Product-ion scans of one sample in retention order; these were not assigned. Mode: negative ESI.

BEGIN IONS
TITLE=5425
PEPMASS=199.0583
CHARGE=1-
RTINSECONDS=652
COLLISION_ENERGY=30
61.987 100
END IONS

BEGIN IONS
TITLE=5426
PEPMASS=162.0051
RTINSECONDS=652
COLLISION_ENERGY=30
61.987 6
66.009 14
115.920 100
116.920 8
118.015 22
118.992 4
END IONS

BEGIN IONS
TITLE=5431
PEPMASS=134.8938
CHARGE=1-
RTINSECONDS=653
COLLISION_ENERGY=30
65.013 1
99.925 4
134.894 100
END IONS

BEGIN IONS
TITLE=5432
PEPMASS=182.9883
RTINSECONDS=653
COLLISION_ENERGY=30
68.995 65
112.985 100
END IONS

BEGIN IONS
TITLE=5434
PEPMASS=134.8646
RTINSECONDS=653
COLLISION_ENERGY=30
99.925 53
134.865 100
END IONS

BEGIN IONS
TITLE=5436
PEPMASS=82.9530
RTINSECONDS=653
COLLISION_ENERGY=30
66.958 5
82.953 100
END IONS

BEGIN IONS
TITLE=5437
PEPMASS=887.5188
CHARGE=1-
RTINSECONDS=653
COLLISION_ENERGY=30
71.049 11
93.860 10
93.949 10
111.925 9
116.072 14
130.086 17
165.078 10
165.105 18
186.150 16
212.132 13
230.141 100
341.389 15
432.044 13
564.333 19
640.630 12
707.819 11
739.619 12
788.146 15
END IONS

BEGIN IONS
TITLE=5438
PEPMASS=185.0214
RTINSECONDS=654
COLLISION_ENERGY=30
66.009 6
90.009 100
114.009 3
114.990 3
158.047 3
165.102 6
185.022 18
END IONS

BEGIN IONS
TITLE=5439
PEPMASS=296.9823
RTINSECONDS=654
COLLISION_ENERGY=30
68.994 54
69.963 4
112.985 100
132.123 4
165.102 6
183.012 53
END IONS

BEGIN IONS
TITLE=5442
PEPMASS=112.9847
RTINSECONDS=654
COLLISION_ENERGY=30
68.995 100
112.985 3
END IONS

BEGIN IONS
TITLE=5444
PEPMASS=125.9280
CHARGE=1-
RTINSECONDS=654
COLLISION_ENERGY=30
79.065 1
125.928 100
END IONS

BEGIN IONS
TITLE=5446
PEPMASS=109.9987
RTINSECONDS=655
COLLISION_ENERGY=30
64.005 2
65.997 2
66.009 3
89.867 2
99.925 3
109.999 100
END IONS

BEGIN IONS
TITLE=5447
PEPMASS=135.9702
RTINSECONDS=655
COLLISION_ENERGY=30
61.987 3
65.013 28
65.997 5
66.008 24
80.964 23
87.999 7
93.020 21
99.925 22
100.925 15
114.975 3
135.970 100
END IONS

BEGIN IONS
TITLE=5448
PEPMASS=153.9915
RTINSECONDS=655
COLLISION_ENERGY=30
66.008 4
68.995 3
85.003 25
87.999 100
127.025 40
153.992 83
END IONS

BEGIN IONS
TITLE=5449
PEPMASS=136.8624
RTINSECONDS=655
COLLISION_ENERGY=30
65.013 22
65.997 10
66.008 34
80.964 11
99.925 62
109.999 8
136.863 100
END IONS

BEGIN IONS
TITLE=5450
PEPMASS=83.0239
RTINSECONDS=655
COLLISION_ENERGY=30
66.958 47
83.024 100
END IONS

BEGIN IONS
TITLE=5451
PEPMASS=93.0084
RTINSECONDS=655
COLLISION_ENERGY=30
65.013 38
65.997 100
66.009 16
93.008 70
END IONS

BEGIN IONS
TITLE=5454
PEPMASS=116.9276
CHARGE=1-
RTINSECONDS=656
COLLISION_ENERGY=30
66.009 18
90.009 4
99.925 25
100.925 3
116.928 100
END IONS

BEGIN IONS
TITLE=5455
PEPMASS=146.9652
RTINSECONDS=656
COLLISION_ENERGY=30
61.987 100
END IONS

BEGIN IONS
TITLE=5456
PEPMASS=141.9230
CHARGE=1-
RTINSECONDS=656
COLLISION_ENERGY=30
99.925 100
100.925 7
109.933 13
141.923 5
END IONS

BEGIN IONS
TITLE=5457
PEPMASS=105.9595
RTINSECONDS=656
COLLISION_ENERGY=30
65.013 6
75.109 1
105.959 100
END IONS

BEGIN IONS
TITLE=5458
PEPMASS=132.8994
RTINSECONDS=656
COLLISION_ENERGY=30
61.987 2
63.991 2
64.901 1
65.997 2
68.995 33
90.009 7
97.930 2
106.004 2
106.040 2
112.985 10
115.003 3
115.920 41
132.899 100
END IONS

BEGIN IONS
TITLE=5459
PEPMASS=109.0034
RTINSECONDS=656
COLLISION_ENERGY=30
60.919 20
66.008 21
81.992 100
82.995 21
99.925 32
END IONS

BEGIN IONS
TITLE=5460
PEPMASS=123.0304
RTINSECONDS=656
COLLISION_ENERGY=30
65.997 9
79.956 12
80.001 6
82.945 5
84.965 5
88.920 7
96.019 100
END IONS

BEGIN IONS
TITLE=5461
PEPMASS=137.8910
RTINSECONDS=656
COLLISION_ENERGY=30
65.997 3
77.964 13
80.964 4
87.071 2
96.959 59
100.925 3
108.020 5
110.851 2
137.891 100
END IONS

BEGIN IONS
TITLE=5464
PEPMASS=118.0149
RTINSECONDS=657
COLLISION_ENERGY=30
66.009 100
100.925 5
118.015 69
END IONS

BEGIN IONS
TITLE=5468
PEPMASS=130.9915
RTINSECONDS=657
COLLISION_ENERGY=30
61.987 100
65.997 3
115.920 5
END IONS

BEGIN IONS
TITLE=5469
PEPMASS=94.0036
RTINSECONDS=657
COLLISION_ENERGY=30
66.009 28
67.001 17
77.102 13
79.956 19
94.004 100
END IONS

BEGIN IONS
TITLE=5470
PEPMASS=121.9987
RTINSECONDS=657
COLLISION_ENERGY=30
56.338 8
61.987 69
92.626 64
96.019 100
107.440 9
121.999 12
END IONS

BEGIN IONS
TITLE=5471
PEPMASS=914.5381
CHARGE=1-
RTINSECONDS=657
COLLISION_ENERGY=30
75.010 39
165.106 100
165.155 64
337.866 44
378.035 46
432.068 52
479.253 54
596.560 52
600.492 46
657.898 46
660.414 73
806.035 55
END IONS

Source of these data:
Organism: Homo sapiens
Acquired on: Thermo Q Exactive Orbitrap
Method: negative mode, reversed phase
Strain: 5637 bladder cancer cell line
Time: 24 h
Material: cultured cells
Sample: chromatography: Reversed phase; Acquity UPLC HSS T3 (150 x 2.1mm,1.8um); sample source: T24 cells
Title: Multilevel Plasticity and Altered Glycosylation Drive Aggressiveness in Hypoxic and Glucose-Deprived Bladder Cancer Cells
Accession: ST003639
